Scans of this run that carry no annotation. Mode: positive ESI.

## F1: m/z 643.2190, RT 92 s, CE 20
moz: [250.986, 393.240, 421.275, 615.221]
i: [100, 43, 43, 43]

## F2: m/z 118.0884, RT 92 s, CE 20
moz: [72.081]
i: [100]

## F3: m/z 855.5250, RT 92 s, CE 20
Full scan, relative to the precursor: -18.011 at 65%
moz: [417.239, 419.257, 421.273, 434.267, 436.284, 437.285, 438.299, 439.304]
i: [25, 91, 71, 40, 100, 23, 98, 23]

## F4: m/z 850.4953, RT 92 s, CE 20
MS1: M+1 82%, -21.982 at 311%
moz: [410.266, 419.256, 434.268, 436.278, 438.299, 458.266, 460.283]
i: [36, 34, 54, 48, 47, 100, 37]

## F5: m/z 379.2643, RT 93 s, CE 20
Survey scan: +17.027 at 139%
moz: [155.009, 365.211]
i: [100, 94]

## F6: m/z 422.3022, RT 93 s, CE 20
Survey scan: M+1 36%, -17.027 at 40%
moz: [69.070, 83.086, 85.103, 97.101, 98.984, 111.116, 155.010, 171.136, 405.279, 407.255]
i: [8, 15, 9, 19, 26, 16, 100, 9, 17, 11]

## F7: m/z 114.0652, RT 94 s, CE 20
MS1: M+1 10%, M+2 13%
moz: [70.065, 114.067]
i: [85, 100]

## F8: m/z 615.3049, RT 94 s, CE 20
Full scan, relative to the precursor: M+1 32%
moz: [393.240, 394.243, 410.267, 411.270]
i: [82, 17, 100, 23]

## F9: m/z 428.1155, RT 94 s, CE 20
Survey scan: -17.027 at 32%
moz: [206.048, 207.049, 223.074]
i: [100, 10, 47]

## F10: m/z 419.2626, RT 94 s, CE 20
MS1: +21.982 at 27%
moz: [85.101, 97.101, 98.984, 155.009, 171.137, 405.278]
i: [11, 15, 28, 100, 16, 18]

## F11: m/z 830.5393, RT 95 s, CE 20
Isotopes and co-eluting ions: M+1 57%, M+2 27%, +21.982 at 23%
moz: [393.240, 394.243, 410.267, 411.271, 419.257, 421.273, 422.278, 436.283, 437.287, 438.296, 439.301]
i: [100, 27, 88, 20, 39, 74, 28, 53, 18, 70, 18]

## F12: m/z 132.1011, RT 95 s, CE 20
moz: [86.096]
i: [100]

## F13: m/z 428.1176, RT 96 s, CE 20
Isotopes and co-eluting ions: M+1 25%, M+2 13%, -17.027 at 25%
moz: [119.086, 206.047, 207.051, 208.044, 223.074, 224.077, 225.069]
i: [3, 100, 10, 4, 44, 6, 3]

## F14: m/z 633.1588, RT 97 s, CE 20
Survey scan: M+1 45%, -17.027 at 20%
moz: [206.047, 207.051, 208.046, 223.074, 224.077, 225.073, 411.087, 428.117, 429.120]
i: [53, 5, 3, 100, 8, 3, 9, 15, 3]

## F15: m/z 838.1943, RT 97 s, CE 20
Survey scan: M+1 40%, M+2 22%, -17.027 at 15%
moz: [206.047, 223.074, 224.076, 225.068, 411.090, 412.094, 428.116, 429.119, 430.114, 633.161, 634.157]
i: [18, 100, 10, 3, 20, 4, 85, 15, 7, 15, 6]

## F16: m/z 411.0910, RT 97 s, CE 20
moz: [67.054, 69.070, 71.085, 81.069, 83.086, 85.101, 95.085, 97.101, 98.984, 109.101, 123.116, 155.009, 156.014, 239.237, 240.240, 393.240, 394.244, 395.246]
i: [3, 3, 16, 7, 9, 13, 14, 4, 12, 10, 6, 100, 5, 15, 3, 84, 23, 4]

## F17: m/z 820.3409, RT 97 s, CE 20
moz: [206.048, 223.075, 393.241, 410.267, 411.270, 615.305]
i: [9, 21, 8, 100, 23, 8]

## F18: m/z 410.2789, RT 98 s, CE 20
moz: [67.055, 69.070, 71.085, 81.069, 83.086, 85.101, 95.086, 97.101, 98.984, 109.101, 123.116, 137.131, 155.009, 156.014, 239.236, 393.240, 394.244, 395.249]
i: [3, 4, 18, 6, 9, 12, 14, 5, 10, 8, 4, 3, 100, 4, 15, 96, 18, 4]

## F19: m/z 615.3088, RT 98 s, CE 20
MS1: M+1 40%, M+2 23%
moz: [393.241, 394.243, 410.268, 411.269]
i: [100, 25, 97, 27]

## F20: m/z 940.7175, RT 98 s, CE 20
moz: [206.047, 223.073, 411.089, 428.116, 429.117, 430.116, 633.155, 634.160]
i: [30, 80, 19, 100, 13, 13, 53, 15]

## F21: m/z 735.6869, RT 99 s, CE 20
moz: [223.074]
i: [100]

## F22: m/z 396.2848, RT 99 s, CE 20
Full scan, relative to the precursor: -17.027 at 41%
moz: [98.984, 155.009, 379.261]
i: [37, 100, 75]

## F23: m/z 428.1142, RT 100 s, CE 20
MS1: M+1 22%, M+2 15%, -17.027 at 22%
moz: [206.047, 207.050, 208.044, 223.073, 224.076, 225.070]
i: [100, 8, 4, 55, 5, 3]

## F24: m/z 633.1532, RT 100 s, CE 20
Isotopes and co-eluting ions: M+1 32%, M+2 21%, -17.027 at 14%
moz: [206.047, 207.049, 208.043, 223.073, 224.076, 225.070, 411.091, 412.091, 428.117, 429.122]
i: [60, 5, 3, 100, 9, 4, 9, 2, 15, 3]

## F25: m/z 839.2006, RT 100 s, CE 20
moz: [206.046, 207.048, 223.073, 224.077, 225.070, 411.089, 412.090, 428.116, 429.119, 430.115, 616.129, 633.158, 634.156, 635.157]
i: [22, 2, 100, 8, 3, 17, 4, 86, 15, 9, 3, 13, 5, 3]

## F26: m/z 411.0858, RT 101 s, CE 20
moz: [71.085, 81.070, 83.086, 85.102, 95.086, 97.100, 98.984, 109.102, 123.117, 137.130, 155.009, 156.012, 239.235, 393.240, 394.245, 395.250]
i: [17, 8, 4, 12, 15, 4, 11, 9, 5, 4, 100, 5, 17, 97, 29, 5]

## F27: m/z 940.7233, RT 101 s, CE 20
moz: [206.046, 223.074, 411.087, 428.116, 429.121, 430.113, 633.158, 633.662, 634.159, 635.158, 838.198]
i: [32, 87, 24, 100, 18, 14, 58, 16, 19, 14, 12]

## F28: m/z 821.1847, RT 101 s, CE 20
moz: [223.075, 410.267, 411.271]
i: [21, 100, 20]

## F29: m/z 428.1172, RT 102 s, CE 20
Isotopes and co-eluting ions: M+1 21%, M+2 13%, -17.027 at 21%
moz: [206.047, 207.050, 208.044, 223.074, 224.076, 225.072]
i: [100, 10, 4, 58, 4, 2]

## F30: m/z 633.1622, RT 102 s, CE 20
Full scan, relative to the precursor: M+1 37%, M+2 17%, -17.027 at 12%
moz: [206.047, 207.050, 208.044, 223.074, 224.076, 225.069, 411.089, 428.116, 429.120]
i: [53, 4, 2, 100, 10, 3, 10, 15, 3]

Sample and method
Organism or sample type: Homo sapiens
Acquired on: Bruker Impact II QqTOF
Study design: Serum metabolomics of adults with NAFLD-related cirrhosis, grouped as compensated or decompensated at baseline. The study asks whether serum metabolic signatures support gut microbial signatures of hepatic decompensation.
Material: serum
Clinical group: compensated NAFLD-related cirrhosis
Method: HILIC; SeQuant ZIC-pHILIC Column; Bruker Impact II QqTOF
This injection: chromatography: HILIC; SeQuant ZIC-pHILIC Column
Title: Cirrhosis-related metabolomics study
